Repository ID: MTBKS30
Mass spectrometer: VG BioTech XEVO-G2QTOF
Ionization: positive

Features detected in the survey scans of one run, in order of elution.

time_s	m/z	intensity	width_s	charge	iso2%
329	1201.977	6.6e2	2	-	-
329	281.154	5.6e2	3	-	-
329	423.295	1.5e3	1	-	-
329	1153.482	9.5e2	1	-	-
329	1192.442	8.0e2	2	-	-
329	1184.470	1.1e3	1	1	51
329	407.303	7.2e2	2	-	-
329	594.281	5.9e2	1	-	-
330	1192.487	7.2e2	2	-	-
330	425.302	1.2e3	3	-	-
330	1105.477	1.0e3	2	-	-
330	171.092	8.4e2	4	-	-
330	1198.501	5.7e2	3	-	-
330	593.288	1.5e3	1	-	-
330	126.103	7.5e2	1	-	-
330	1023.531	6.7e2	2	-	-
330	1041.544	7.9e2	1	-	-
330	1196.994	6.7e2	1	-	-
330	299.165	1.6e3	2	-	-
330	1193.430	7.5e2	2	1	-
330	1161.477	6.2e2	1	-	-
330	205.072	5.6e2	1	-	-
330	1166.438	1.8e3	5	-	-
330	317.175	1.5e3	4	-	-
330	765.367	8.2e2	2	1	-
330	439.294	8.0e2	2	-	-
330	1152.481	7.0e2	4	-	-
330	1031.515	6.6e2	1	-	-
330	1193.553	1.4e3	3	1	-
330	594.298	1.1e3	3	-	-
330	281.150	9.0e2	1	-	-
330	151.075	8.3e2	5	-	-
330	407.290	8.2e2	1	-	-
330	469.256	6.1e2	2	-	-
330	215.179	5.7e2	2	-	-
330	124.086	5.6e2	1	-	-
330	1087.477	1.2e3	1	-	-
330	124.083	7.3e2	5	-	-
330	1068.471	6.2e2	1	-	-
330	339.112	6.0e2	1	-	-
330	1201.954	1.3e3	6	1	-
330	548.202	1.3e3	1	1	-
330	1192.947	1.2e3	2	1	-
330	705.341	1.1e3	2	-	-
330	1161.987	7.4e2	1	-	-
330	1005.518	6.9e2	1	-	-
331	705.353	1.3e3	1	-	-
331	586.227	9.7e2	2	-	-
331	1196.976	7.0e2	1	-	-
331	529.201	6.0e2	1	-	-
331	1493.066	5.6e2	2	2	-
331	1205.459	1.4e3	3	-	-
331	1185.450	1.2e3	3	1	-
331	1087.461	9.3e2	1	-	-
331	487.276	5.4e2	2	-	-
331	1086.505	1.8e3	2	1	-
331	1201.977	9.1e2	1	-	-
331	107.085	8.8e2	7	-	-
331	299.163	1.6e3	2	-	-
331	1165.455	1.8e3	1	-	-
331	431.223	1.5e3	2	1	-
331	1105.492	1.3e3	2	-	-
331	524.259	8.5e2	1	-	-
331	1167.415	8.4e2	0	-	-
331	706.354	6.1e2	2	-	-
331	505.268	1.1e3	1	-	-
331	487.265	1.0e3	3	-	-
331	1192.959	1.0e3	2	-	-
331	1162.478	6.6e2	2	-	-
331	707.363	5.7e2	2	-	-
331	575.284	1.2e3	2	-	-
331	1167.444	9.8e2	3	1	-
331	1124.507	9.0e2	2	-	-
331	1185.475	6.6e2	1	-	-
331	1462.588	6.6e2	1	-	-
331	705.360	5.4e2	1	-	-
331	765.385	6.1e2	2	-	-
331	1185.420	5.9e2	1	-	-
331	1193.937	5.4e2	1	-	-
331	441.305	1.2e3	1	-	-
331	1153.480	7.6e2	2	-	-
332	1165.388	1.0e3	1	-	-
332	1041.548	7.2e2	1	-	-
332	618.266	6.2e2	4	-	-
332	935.409	5.7e2	1	-	-
332	1184.450	1.8e3	2	1	-
332	468.249	1.8e3	1	-	-
332	1023.543	6.3e2	1	-	-
332	529.178	6.2e2	1	-	-
332	317.175	1.4e3	3	-	-
332	431.220	1.4e3	3	-	-
332	450.247	6.4e2	1	-	-
332	95.085	6.1e2	2	-	-
332	1152.477	6.1e2	1	-	-
332	1192.936	5.9e2	3	-	-
332	524.266	1.5e3	2	-	-
332	526.272	1.3e3	2	-	-
332	705.348	7.6e2	2	-	-
332	1152.964	6.2e2	1	-	-
332	529.194	5.5e2	2	-	-
332	450.233	9.3e2	2	-	-
332	548.194	7.5e2	2	-	-
332	1161.963	5.6e2	3	-	-
332	1184.473	1.1e3	1	-	-
332	1493.557	5.8e2	2	-	-
332	1205.434	5.4e2	1	1	-
333	1086.468	1.5e3	1	-	-
333	505.269	1.1e3	2	-	-
333	487.267	8.8e2	2	-	-
333	126.099	8.6e2	7	-	-
333	1192.441	7.3e2	2	-	-
333	1166.461	6.7e2	1	-	-
333	1162.493	6.0e2	1	-	-
333	618.253	5.8e2	1	-	-
333	468.245	1.4e3	2	-	-
333	682.250	1.3e3	2	1	-
333	556.284	8.2e2	1	-	-
333	1005.529	6.0e2	1	-	-
333	739.347	5.6e2	2	-	-
333	299.167	8.8e2	1	-	-
333	1205.449	8.4e2	1	-	-
333	1167.436	6.6e2	1	1	-
333	1192.463	6.2e2	1	2	-
333	618.262	5.8e2	1	-	-
333	1183.470	9.9e2	3	-	-
333	301.218	5.5e2	1	-	-
334	487.248	6.3e2	2	-	-
334	1086.494	1.1e3	1	-	-
334	526.283	9.9e2	1	-	-
334	556.282	5.5e2	1	-	-
334	1183.436	1.4e3	2	-	-
334	574.293	1.4e3	1	-	-
334	682.239	7.0e2	1	-	-
334	1123.471	6.3e2	1	-	-
334	526.260	8.8e2	2	-	-
334	423.290	6.6e2	4	-	-
334	301.213	5.8e2	2	-	-
334	1122.535	1.2e3	1	-	-
334	1205.465	6.9e2	1	-	-
334	107.086	6.2e2	3	-	-
334	1086.483	8.6e2	1	-	-
334	450.236	8.2e2	2	-	-
334	439.289	7.2e2	1	-	-
334	487.259	5.6e2	1	-	-
335	566.208	1.0e3	1	-	-
335	682.258	7.8e2	1	-	-
335	1104.478	6.3e2	1	-	-
335	1103.457	6.7e2	1	-	-
335	1122.480	1.0e3	1	-	-
335	547.191	1.2e3	1	-	-
335	441.292	7.5e2	2	-	-
335	259.206	1.5e3	3	-	-
335	595.233	1.1e3	1	1	-
335	407.292	6.6e2	1	-	-
335	625.248	1.4e3	2	1	-
336	468.251	7.0e2	1	-	-
336	551.244	6.0e2	1	-	-
336	467.240	1.7e3	2	-	-
336	1204.447	5.7e2	1	-	-
336	709.311	1.2e3	2	-	-
336	565.217	1.2e3	2	-	-
336	449.222	9.4e2	1	-	-
336	339.112	7.0e2	3	1	-
337	449.235	1.0e3	2	-	-
337	551.223	6.9e2	2	-	-
337	487.260	5.9e2	1	-	-
337	177.054	1.7e3	4	1	-
337	594.251	1.3e3	1	-	-
337	710.310	6.2e2	2	-	-
337	594.230	9.3e2	1	-	-
337	574.286	1.8e3	1	-	-
337	709.299	1.1e3	1	-	-
337	485.235	7.5e2	1	-	-
337	594.244	1.7e3	1	-	-
337	548.248	8.7e2	1	-	-
338	301.216	7.1e2	2	1	-
338	483.308	6.1e2	1	-	-
338	158.960	5.8e2	7	-	-
338	613.254	7.0e2	0	-	-
338	483.300	1.2e3	2	-	-
339	551.231	9.3e2	1	-	-
339	575.288	6.5e2	1	-	-
339	183.137	5.7e2	2	-	-
339	405.280	1.6e3	1	-	-
339	441.300	1.4e3	3	1	-
339	584.227	1.0e3	1	-	-
339	592.292	7.0e2	3	-	-
339	471.270	5.7e2	1	-	-
339	594.251	1.1e3	1	-	-
339	485.258	1.1e3	1	-	-
339	365.142	7.9e2	5	-	-
339	534.231	1.3e3	1	-	-
339	524.259	9.4e2	1	-	-
339	597.241	7.4e2	1	-	-
339	633.327	7.4e2	2	-	-
339	723.350	5.6e2	1	-	-
339	435.256	1.3e3	1	-	-
339	483.312	1.3e3	2	-	-
339	454.266	9.5e2	2	-	-
340	483.318	9.7e2	1	-	-
